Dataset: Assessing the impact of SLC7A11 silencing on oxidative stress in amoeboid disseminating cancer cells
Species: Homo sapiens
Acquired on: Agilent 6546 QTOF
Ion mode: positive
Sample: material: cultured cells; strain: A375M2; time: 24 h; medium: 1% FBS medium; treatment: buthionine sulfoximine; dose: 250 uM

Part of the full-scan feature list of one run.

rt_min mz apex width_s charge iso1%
19.08 315.136 9.2e3 5 - -
19.08 293.174 8.2e3 8 - -
19.08 636.866 7.2e3 29 - -
19.08 1117.663 5.7e3 33 - -
19.08 534.429 5.4e3 21 - -
19.08 337.118 5.3e3 4 - -
19.08 607.240 5.1e3 4 - -
19.08 329.170 4.4e3 9 - -
19.09 369.382 1.2e4 17 1 38
19.09 475.322 8.4e3 9 1 44
19.09 614.350 7.2e3 37 - -
19.09 570.383 5.7e3 7 - -
19.09 592.845 4.5e3 13 - -
19.09 1112.708 4.4e3 21 - -
19.11 633.887 9.0e3 32 1 41
19.11 127.072 5.8e3 40 - -
19.11 377.264 4.6e3 21 - -
19.13 426.340 2.2e4 7 1 27
19.13 431.295 1.9e4 7 1 26
19.13 402.371 5.6e3 29 - -
19.13 399.214 5.5e3 6 - -
19.13 267.193 4.3e3 6 - -
19.14 301.139 1.9e4 44 1 24
19.14 327.076 1.3e4 6 - -
19.14 200.200 1.0e4 8 - -
19.14 806.553 9.3e3 38 - -
19.14 333.313 5.4e3 68 - -
19.14 409.235 4.6e3 5 - -
19.14 614.855 4.3e3 16 - -
19.16 313.233 8.5e3 7 - -
19.16 431.237 5.1e3 53 - -
19.18 365.288 1.6e4 6 1 25
19.18 388.358 1.2e4 21 - -
19.18 207.115 1.2e4 5 - -
19.18 539.315 7.2e3 6 - -
19.18 557.408 5.5e3 35 - -
19.18 129.069 5.1e3 7 - -
19.18 589.457 4.8e3 71 - -
19.18 804.597 4.8e3 11 - -
19.19 944.665 2.1e4 45 - -
19.19 338.288 1.1e4 5 - -
19.19 255.192 1.0e4 6 - -
19.19 277.236 9.8e3 5 - -
19.19 151.095 5.8e3 13 - -
19.19 794.609 5.1e3 14 - -
19.19 746.564 4.6e3 44 - -
19.21 456.401 8.3e3 4 - -
19.23 324.194 1.4e4 5 - -
19.23 582.468 8.0e3 4 - -
19.23 611.243 6.9e3 5 - -
19.23 307.232 4.7e3 5 - -
19.24 945.666 1.0e4 28 1 35
19.24 249.156 5.2e3 41 - -
19.24 383.182 4.4e3 8 - -
19.24 806.575 4.4e3 8 - -
19.26 221.116 1.8e4 6 - -
19.26 232.111 1.4e4 6 - -
19.26 277.178 1.0e4 6 - -
19.26 395.257 6.0e3 8 - -
19.26 279.169 4.5e3 13 - -
19.28 927.667 2.3e4 33 1 68
19.28 584.471 9.8e3 26 - -
19.28 353.192 8.3e3 15 - -
19.28 592.337 5.8e3 24 - -
19.28 540.401 5.7e3 10 - -
19.28 636.369 5.2e3 10 - -
19.28 629.499 4.2e3 22 - -
19.28 405.165 4.2e3 8 - -
19.29 400.376 2.1e4 6 1 29
19.29 460.288 6.4e3 5 - -
19.29 429.255 4.7e3 7 - -
19.29 769.557 4.2e3 11 - -
19.31 465.243 1.5e4 5 - -
19.31 600.479 1.5e4 5 1 42
19.31 659.021 1.0e4 4 - -
19.31 297.241 8.8e3 11 - -
19.31 211.961 6.0e3 8 - -
19.31 472.396 5.9e3 4 - -
19.31 761.582 4.7e3 60 1 58
19.33 672.411 9.5e3 4 - -
19.33 641.310 9.2e3 15 1 37
19.33 843.364 9.0e3 8 1 54
19.33 363.175 7.5e3 4 - -
19.33 475.237 5.9e3 4 - -
19.33 409.218 5.0e3 5 - -
19.33 102.127 4.1e3 8 - -
19.34 451.228 1.9e4 5 - -
19.34 497.218 7.2e3 5 - -
19.34 181.158 5.9e3 13 - -
19.34 335.254 5.4e3 10 - -
19.34 637.365 4.8e3 35 - -
19.36 735.440 1.3e4 5 1 61
19.36 446.272 7.8e3 6 - -
19.36 557.412 4.5e3 10 - -
19.38 383.159 8.5e3 6 - -
19.38 323.183 6.2e3 4 - -
19.38 391.402 5.2e3 8 - -
19.39 327.155 2.1e4 10 1 18
19.39 322.178 6.3e3 4 - -
19.39 241.120 5.0e3 5 - -
